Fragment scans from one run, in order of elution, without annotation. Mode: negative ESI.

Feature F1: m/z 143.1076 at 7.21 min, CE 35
59.0135/100.0%;
143.1073/2.2%

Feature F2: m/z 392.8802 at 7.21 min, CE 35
59.0135/100.0%;
99.0058/3.3%;
141.0164/13.5%;
156.9904/34.8%

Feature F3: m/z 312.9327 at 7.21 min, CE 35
59.0135/100.0%;
90.1058/3.0%;
105.0076/2.7%;
116.9719/4.8%;
156.9902/9.6%;
214.7948/3.1%;
253.2169/6.2%

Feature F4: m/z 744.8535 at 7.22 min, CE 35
59.0135/55.7%;
156.9903/100.0%;
224.8954/7.8%;
248.1465/7.9%;
254.8840/9.9%;
254.9684/15.8%;
352.8619/9.8%;
352.9449/21.8%;
373.8036/8.4%;
436.3340/7.3%;
450.8375/9.5%;
493.7094/7.9%;
647.7198/8.5%;
672.6183/8.2%

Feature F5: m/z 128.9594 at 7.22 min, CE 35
51.6923/81.1%;
59.0134/100.0%;
74.7990/76.7%;
125.6063/80.8%

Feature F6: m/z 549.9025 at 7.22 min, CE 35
59.0135/59.0%;
156.9904/100.0%;
157.9939/3.0%;
158.9880/2.2%;
254.9681/5.5%;
310.9338/4.3%

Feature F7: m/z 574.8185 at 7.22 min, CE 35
59.0135/100.0%;
70.9482/8.4%;
75.0045/10.9%;
141.0165/62.5%;
142.9747/20.7%;
156.9902/40.0%;
207.0072/9.5%;
236.9184/20.7%;
278.9283/58.6%;
280.8866/13.1%;
280.9264/13.9%;
294.9032/12.5%;
334.0310/9.1%;
334.8948/34.1%;
376.9064/24.3%;
378.9033/16.2%

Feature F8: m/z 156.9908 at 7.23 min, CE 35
59.0135/100.0%

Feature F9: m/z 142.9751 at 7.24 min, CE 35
59.0135/100.0%;
60.0168/5.4%;
61.0177/4.4%

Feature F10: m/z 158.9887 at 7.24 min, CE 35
59.0135/100.0%;
60.0168/2.8%;
61.0177/5.5%

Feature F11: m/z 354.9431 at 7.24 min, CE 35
59.0135/100.0%;
114.9796/5.1%;
156.9903/30.3%;
158.9884/6.3%

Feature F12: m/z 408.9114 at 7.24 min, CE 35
57.9580/12.9%;
59.0135/100.0%;
115.1461/13.4%;
124.9154/13.4%;
127.0007/21.5%;
132.1046/12.9%;
141.0167/14.4%;
145.1490/12.1%;
156.0046/12.1%;
156.9902/54.9%;
183.0019/12.6%;
303.2305/11.8%;
311.9434/12.7%

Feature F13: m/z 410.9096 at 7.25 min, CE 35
59.0134/100.0%;
103.0892/29.2%;
116.9718/75.3%;
133.9529/30.6%;
141.0163/81.0%;
246.9810/87.0%;
374.7486/33.2%

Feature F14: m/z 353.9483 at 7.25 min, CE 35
59.0135/100.0%;
66.0492/4.7%;
100.1028/5.5%;
156.9904/31.9%;
157.9937/6.0%;
158.9884/6.4%

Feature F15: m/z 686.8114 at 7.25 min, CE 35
59.0134/100.0%;
73.0039/33.8%;
141.0165/42.9%;
228.7372/39.2%;
380.1946/33.8%;
519.1709/43.4%;
591.5250/32.2%

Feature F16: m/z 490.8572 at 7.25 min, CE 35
59.0134/99.6%;
80.9413/33.1%;
94.8832/28.6%;
127.0005/42.4%;
141.0163/100.0%;
152.1077/31.2%;
156.9902/38.2%;
162.1920/29.6%;
173.0811/32.7%;
264.1657/34.6%

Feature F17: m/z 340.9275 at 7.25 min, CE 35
59.0134/100.0%;
78.9586/16.2%;
94.9121/13.0%;
121.9597/12.8%;
127.9137/14.0%;
141.0164/40.7%;
156.9900/17.7%

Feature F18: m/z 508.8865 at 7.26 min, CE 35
59.0135/27.9%;
141.0164/84.1%;
149.9767/3.6%;
149.9867/4.9%;
150.0085/3.7%;
246.9808/100.0%;
263.0118/5.8%;
303.3327/3.8%;
328.9836/81.9%;
375.8872/4.1%;
401.7509/4.1%;
455.9814/4.7%

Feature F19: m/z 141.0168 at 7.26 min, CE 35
59.0135/100.0%

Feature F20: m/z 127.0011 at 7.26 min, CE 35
59.0135/100.0%

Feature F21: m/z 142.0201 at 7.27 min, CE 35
59.0135/100.0%;
60.0169/21.2%

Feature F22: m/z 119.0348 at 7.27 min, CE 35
59.0135/100.0%

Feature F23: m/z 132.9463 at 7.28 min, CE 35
50.4866/55.0%;
51.3648/72.4%;
53.4264/52.1%;
55.7011/53.8%;
59.0134/100.0%;
59.4340/50.3%;
82.2424/66.6%;
102.2273/57.7%;
107.2942/54.5%;
118.5870/63.3%;
126.4750/55.1%;
128.7275/54.8%

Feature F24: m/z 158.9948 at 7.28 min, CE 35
59.0135/100.0%;
61.0178/5.2%

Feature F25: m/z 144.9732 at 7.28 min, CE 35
59.0135/95.5%;
60.0168/19.4%;
61.0177/29.6%;
61.9880/100.0%;
102.9328/13.2%;
122.0431/15.0%

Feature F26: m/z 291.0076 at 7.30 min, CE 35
59.0135/100.0%;
127.0009/73.7%;
141.0165/36.5%

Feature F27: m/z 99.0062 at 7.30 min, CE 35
51.2686/2.2%;
59.0135/100.0%;
69.7590/2.0%

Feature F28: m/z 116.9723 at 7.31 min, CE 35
59.0135/100.0%;
73.0291/7.1%;
78.2495/6.1%;
81.8321/6.3%

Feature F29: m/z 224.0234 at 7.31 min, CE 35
59.0135/100.0%;
60.0169/35.1%;
141.0165/10.9%;
142.0198/11.7%

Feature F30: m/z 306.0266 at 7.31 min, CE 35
59.0135/100.0%;
60.0169/21.3%;
141.0165/44.8%;
142.0199/25.3%

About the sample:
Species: Vibrio cholerae
Acquired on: Thermo Fusion Orbitrap
Sample: genotype: wild type; strain: N16961 background; material: bacterial cells; method: hilic neg; sample source: Bacterial origin
Dataset: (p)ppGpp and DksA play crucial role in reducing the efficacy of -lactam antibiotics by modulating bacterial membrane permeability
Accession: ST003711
